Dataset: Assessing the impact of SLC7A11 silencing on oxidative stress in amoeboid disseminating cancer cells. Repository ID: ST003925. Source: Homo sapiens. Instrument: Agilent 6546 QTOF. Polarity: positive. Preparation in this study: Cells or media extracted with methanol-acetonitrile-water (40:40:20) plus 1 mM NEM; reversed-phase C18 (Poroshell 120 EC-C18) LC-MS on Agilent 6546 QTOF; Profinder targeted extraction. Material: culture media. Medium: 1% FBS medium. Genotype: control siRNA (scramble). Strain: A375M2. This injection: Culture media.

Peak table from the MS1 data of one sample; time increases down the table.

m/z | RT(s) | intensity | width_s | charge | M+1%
156.064 | 435 | 2.0e4 | 9 | - | -
637.149 | 435 | 1.9e4 | 6 | 1 | 28
531.085 | 435 | 1.8e4 | 5 | 1 | 29
493.138 | 435 | 1.3e4 | 5 | - | -
256.099 | 435 | 9.6e3 | 7 | - | -
557.119 | 435 | 9.1e3 | 5 | - | -
705.085 | 435 | 8.3e3 | 12 | - | -
515.115 | 435 | 8.3e3 | 5 | - | -
255.106 | 435 | 7.7e3 | 10 | - | -
295.101 | 435 | 7.5e3 | 6 | - | -
317.069 | 435 | 6.2e3 | 7 | - | -
167.080 | 436 | 4.2e4 | 14 | 1 | 12
196.124 | 436 | 3.2e4 | 17 | - | -
317.120 | 436 | 3.0e4 | 5 | - | -
168.062 | 436 | 2.5e4 | 5 | - | -
142.085 | 436 | 2.3e4 | 14 | 1 | 16
213.122 | 436 | 2.3e4 | 14 | 1 | 20
277.138 | 436 | 2.0e4 | 6 | 1 | 12
231.132 | 436 | 1.6e4 | 5 | - | -
169.132 | 436 | 1.5e4 | 14 | - | -
122.026 | 436 | 1.5e4 | 7 | - | -
487.015 | 436 | 1.5e4 | 7 | - | -
114.008 | 436 | 1.4e4 | 6 | - | -
707.047 | 436 | 1.2e4 | 5 | - | -
114.000 | 436 | 9.4e3 | 6 | - | -
125.070 | 436 | 9.0e3 | 19 | - | -
653.114 | 436 | 8.4e3 | 5 | - | -
775.340 | 436 | 7.1e3 | 5 | - | -
122.059 | 436 | 7.1e3 | 14 | - | -
124.074 | 436 | 6.9e3 | 16 | - | -
174.021 | 436 | 6.9e3 | 7 | - | -
156.046 | 436 | 6.8e3 | 6 | - | -
305.119 | 436 | 6.5e3 | 6 | - | -
311.053 | 436 | 6.4e3 | 5 | - | -
153.101 | 437 | 1.7e4 | 16 | - | -
166.071 | 437 | 1.1e4 | 8 | - | -
455.025 | 437 | 1.1e4 | 13 | - | -
401.069 | 437 | 9.1e3 | 4 | - | -
146.059 | 437 | 7.8e3 | 6 | - | -
279.072 | 437 | 7.0e3 | 13 | - | -
190.069 | 437 | 6.9e3 | 7 | - | -
262.163 | 438 | 2.6e4 | 5 | - | -
436.139 | 438 | 1.6e4 | 8 | 1 | 22
716.207 | 438 | 1.2e4 | 5 | - | -
440.138 | 438 | 1.1e4 | 5 | - | -
253.578 | 438 | 1.0e4 | 4 | - | -
153.039 | 438 | 9.3e3 | 11 | - | -
279.064 | 438 | 6.7e3 | 14 | - | -
693.225 | 438 | 6.5e3 | 5 | - | -
186.074 | 439 | 8.7e3 | 7 | - | -
434.210 | 439 | 6.6e3 | 9 | - | -
227.111 | 440 | 1.7e4 | 12 | - | -
634.983 | 440 | 1.5e4 | 6 | - | -
239.032 | 440 | 1.4e4 | 23 | - | -
378.174 | 440 | 1.3e4 | 8 | - | -
132.064 | 440 | 1.3e4 | 9 | - | -
439.110 | 440 | 1.1e4 | 4 | - | -
200.119 | 440 | 1.1e4 | 11 | - | -
153.064 | 440 | 9.8e3 | 21 | - | -
414.994 | 440 | 9.6e3 | 7 | - | -
285.037 | 440 | 7.4e3 | 4 | - | -
496.968 | 440 | 6.6e3 | 6 | - | -
311.119 | 440 | 6.2e3 | 15 | - | -
656.964 | 440 | 6.0e3 | 7 | - | -
157.096 | 441 | 3.4e4 | 5 | - | -
155.080 | 441 | 2.4e4 | 21 | - | -
139.085 | 441 | 1.9e4 | 6 | - | -
217.116 | 441 | 1.8e4 | 14 | - | -
245.147 | 441 | 1.8e4 | 9 | - | -
443.043 | 441 | 1.3e4 | 6 | 1 | 23
214.926 | 441 | 9.9e3 | 13 | - | -
150.054 | 441 | 9.3e3 | 9 | - | -
505.160 | 441 | 8.5e3 | 10 | - | -
566.841 | 441 | 7.6e3 | 20 | - | -
710.069 | 441 | 6.2e3 | 4 | - | -
454.178 | 441 | 6.1e3 | 4 | - | -
165.027 | 442 | 4.5e4 | 3 | 1 | 7
118.016 | 442 | 3.7e4 | 4 | - | -
219.140 | 442 | 1.6e4 | 5 | - | -
149.047 | 442 | 1.3e4 | 5 | - | -
465.964 | 442 | 1.2e4 | 6 | - | -
229.153 | 442 | 1.1e4 | 6 | - | -
147.014 | 442 | 9.3e3 | 5 | - | -
159.042 | 442 | 8.9e3 | 5 | - | -
205.045 | 442 | 8.4e3 | 7 | - | -
295.106 | 442 | 7.5e3 | 13 | - | -
136.038 | 442 | 6.5e3 | 6 | - | -
109.004 | 443 | 1.7e4 | 8 | - | -
684.197 | 443 | 1.2e4 | 8 | 1 | 33
182.056 | 443 | 1.2e4 | 8 | - | -
297.099 | 443 | 9.7e3 | 8 | - | -
301.080 | 443 | 8.6e3 | 13 | - | -
536.068 | 443 | 7.4e3 | 5 | - | -
503.207 | 444 | 2.9e4 | 13 | 1 | 32
152.055 | 444 | 2.5e4 | 8 | - | -
291.099 | 444 | 2.1e4 | 17 | - | -
151.060 | 444 | 2.1e4 | 9 | - | -
240.082 | 444 | 1.0e4 | 8 | - | -
320.094 | 444 | 8.9e3 | 14 | - | -
157.080 | 444 | 6.6e3 | 6 | - | -
